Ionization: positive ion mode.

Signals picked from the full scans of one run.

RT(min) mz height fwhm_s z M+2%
2.22 561.029 5.5e3 2 - -
2.23 356.208 2.8e4 2 2 -
2.23 213.160 2.1e4 2 - -
2.23 430.231 1.3e4 3 - -
2.23 185.164 1.0e4 2 - -
2.23 403.159 7.9e3 2 - -
2.23 365.907 7.9e3 2 - -
2.23 388.153 7.7e3 2 2 -
2.23 392.171 7.5e3 1 1 -
2.23 334.648 6.9e3 3 - -
2.23 491.729 6.6e3 2 2 -
2.23 548.250 5.8e3 2 3 -
2.23 409.718 5.4e3 2 - -
2.23 261.785 5.3e3 2 - -
2.23 256.459 3.4e4 2 - -
2.23 376.198 1.0e4 2 2 -
2.23 471.218 5.9e3 2 2 -
2.23 767.360 5.8e3 2 - -
2.24 302.195 3.0e4 2 - -
2.24 394.715 1.4e4 2 - -
2.24 546.789 6.8e3 2 2 -
2.24 404.550 6.7e3 2 - -
2.24 424.698 2.0e4 2 2 -
2.24 606.315 1.3e4 2 2 -
2.24 622.260 5.6e3 2 - -
2.25 331.069 3.8e4 2 - -
2.25 244.050 2.3e4 2 - -
2.25 210.061 2.1e4 2 - -
2.25 203.023 1.4e4 2 - -
2.25 208.027 9.8e3 2 - -
2.25 242.008 8.8e3 2 - -
2.25 113.524 7.9e3 2 - -
2.25 166.040 7.8e3 1 - -
2.25 610.769 6.2e3 2 2 -
2.25 599.767 5.8e3 2 - -
2.25 309.988 5.6e3 2 - -
2.25 122.529 5.6e3 2 - -
2.26 390.213 3.5e4 2 - -
2.26 586.336 3.2e4 2 2 -
2.26 285.622 2.5e4 2 - -
2.26 554.269 2.4e4 2 1 -
2.26 461.248 1.8e4 2 - -
2.26 576.252 1.7e4 2 1 -
2.26 403.880 1.2e4 2 3 -
2.26 536.802 9.7e3 2 - -
2.26 228.072 9.1e3 2 - -
2.26 369.015 7.4e3 2 - -
2.26 143.082 6.8e3 2 - -
2.26 169.045 6.1e3 21 - -
2.26 605.311 5.6e3 2 2 -
2.26 218.151 5.5e3 6 - -
2.26 570.230 5.4e3 2 - -
2.26 229.155 2.2e4 3 - -
2.26 480.261 1.3e4 2 2 -
2.26 545.287 1.2e4 2 - -
2.26 378.732 8.7e3 2 2 -
2.26 520.272 8.6e3 2 2 -
2.26 347.188 7.8e3 2 - -
2.27 424.253 9.6e3 2 - -
2.27 330.824 2.8e4 2 - -
2.27 495.730 2.2e4 3 2 -
2.27 312.173 2.2e4 3 3 -
2.27 451.265 1.8e4 2 - -
2.27 502.249 1.7e4 2 1 -
2.27 462.221 1.4e4 1 - -
2.27 303.500 1.3e4 2 3 -
2.27 487.745 9.8e3 2 2 -
2.27 405.197 9.4e3 2 - -
2.27 449.726 8.4e3 3 - -
2.27 212.141 7.8e3 2 - -
2.27 428.256 7.5e3 6 - -
2.27 952.506 5.4e3 2 1 -
2.28 251.629 1.7e4 2 2 -
2.28 181.072 1.7e4 2 - -
2.28 290.173 7.5e3 2 - -
2.28 332.215 6.7e3 3 - -
2.28 462.550 5.3e3 1 - -
2.28 370.864 1.3e4 3 3 -
2.28 582.753 1.3e4 3 2 -
2.28 571.763 9.2e3 2 2 -
2.28 572.263 6.1e3 3 - -
2.28 177.951 5.9e3 3 - -
2.29 560.774 2.7e4 2 2 -
2.29 446.262 2.6e4 3 - -
2.29 366.190 1.7e4 1 3 -
2.29 359.656 1.3e4 3 2 -
2.29 555.793 1.3e4 3 2 -
2.29 680.358 1.2e4 5 1 -
2.29 386.835 9.9e3 2 3 -
2.29 557.786 7.6e3 1 - -
2.29 235.106 6.9e3 3 - -
2.29 397.710 6.8e3 2 - -
2.29 503.620 6.8e3 2 3 -
2.29 675.297 6.1e3 2 2 -
2.29 636.297 6.5e3 2 - -
2.29 240.108 6.0e3 3 - -
2.29 579.746 5.3e3 2 - -
2.30 392.959 8.5e3 1 - -
2.30 136.061 8.5e3 4 - -
2.30 354.211 6.9e3 2 2 -
2.30 239.149 6.8e3 3 - -
2.30 364.954 5.9e3 3 - -
2.30 382.209 5.8e3 2 - -
2.30 748.747 5.6e3 2 - -
2.30 298.097 2.2e4 3 1 -
2.30 439.226 1.6e4 2 2 -
2.30 561.816 1.3e4 2 - -
2.30 544.055 1.1e4 2 - -
2.30 588.816 9.6e3 2 - -
2.30 543.807 9.2e3 2 - -
2.30 571.058 8.8e3 2 - -
2.30 562.066 7.8e3 2 - -
2.30 588.566 6.7e3 2 2 -
2.30 165.049 5.5e3 7 - -
2.30 724.743 5.5e3 2 3 -
2.31 207.070 9.0e3 1 - -
2.31 571.305 7.2e3 2 - -
2.31 447.264 6.1e3 5 - -
2.31 347.690 5.8e3 2 - -
2.31 566.256 1.2e4 2 2 -
2.31 524.963 8.8e3 1 3 -
2.31 641.834 7.3e3 2 2 -
2.31 453.582 6.7e3 2 3 -
2.31 494.934 6.6e3 3 3 -
2.31 569.324 5.5e3 2 - -
2.32 551.559 1.7e4 2 - -
2.32 551.310 1.5e4 2 2 -
2.32 538.288 8.6e3 2 - -
2.32 734.742 8.5e3 2 3 -
2.32 466.538 6.6e3 2 3 -
2.32 561.048 5.8e3 2 - -
2.32 651.343 1.9e4 2 1 -
2.32 447.991 1.8e4 2 2 -
2.32 673.325 1.6e4 2 1 -
2.32 334.156 1.5e4 2 2 -
2.32 346.220 1.1e4 2 - -
2.32 596.982 1.1e4 2 3 -
2.33 243.184 2.5e4 2 - -
2.33 142.065 3.4e4 2 - -
2.33 227.078 2.8e4 2 - -
2.33 289.049 2.6e4 2 - -
2.33 130.064 2.6e4 2 1 -
2.33 435.239 1.6e4 2 2 -
2.33 243.044 1.4e4 2 - -
2.33 447.135 1.2e4 2 - -
2.33 160.076 1.2e4 2 - -
2.33 306.037 1.2e4 2 - -
2.33 470.336 1.1e4 2 - -
2.33 430.728 9.4e3 2 2 -
2.33 284.068 9.2e3 3 - -
2.33 229.152 7.9e3 3 - -
2.33 91.054 7.6e3 2 - -
2.33 373.002 7.4e3 3 - -
2.33 199.187 6.9e3 84 - -
2.33 243.682 6.3e3 2 - -
2.33 341.013 6.1e3 2 - -
2.34 329.195 1.6e4 3 3 -
2.34 235.671 1.3e4 3 - -
2.34 244.165 1.2e4 2 - -
2.34 178.133 9.1e3 2 - -
2.34 493.290 8.9e3 2 2 -
2.34 664.973 6.1e3 2 3 -
2.34 323.193 5.6e3 3 - -
2.34 622.574 5.3e3 3 - -
2.34 796.294 1.4e4 2 1 -
2.34 622.321 6.7e3 3 1 -
2.34 389.201 6.6e3 2 - -
2.35 258.182 7.3e3 2 - -
2.35 416.236 3.9e4 2 2 -
2.35 366.187 3.0e4 2 3 -
2.35 548.772 1.4e4 2 2 -
2.35 426.735 7.5e3 2 2 -
2.35 590.311 7.4e3 3 - -
2.35 559.278 7.2e3 3 2 -
2.35 574.485 6.3e3 2 - -
2.36 708.361 1.9e4 2 2 -
2.36 708.108 1.5e4 2 2 -
2.36 566.888 1.5e4 3 - -
2.36 567.093 1.2e4 2 - -
2.36 566.687 9.0e3 3 - -
2.36 290.477 7.8e3 2 - -
2.36 453.208 7.4e3 2 2 -
2.36 325.523 6.7e3 2 3 -
2.36 567.288 6.6e3 2 - -
2.37 177.953 6.1e3 35 - -
2.38 383.130 1.9e4 2 - -
2.38 383.688 7.4e3 2 - -
2.38 577.266 6.9e3 2 - -
2.38 221.172 6.7e3 2 - -
2.38 304.185 1.3e4 2 - -
2.38 281.113 8.2e3 2 - -
2.38 441.328 7.4e3 2 - -
2.38 114.091 5.6e3 2 - -
2.38 494.018 5.4e3 2 - -
2.38 173.091 5.3e3 2 - -
2.39 800.930 2.0e4 2 2 -
2.39 410.712 1.6e4 2 - -
2.39 396.968 1.1e4 2 - -
2.39 480.942 1.1e4 1 - -
2.39 528.616 1.1e4 2 3 -
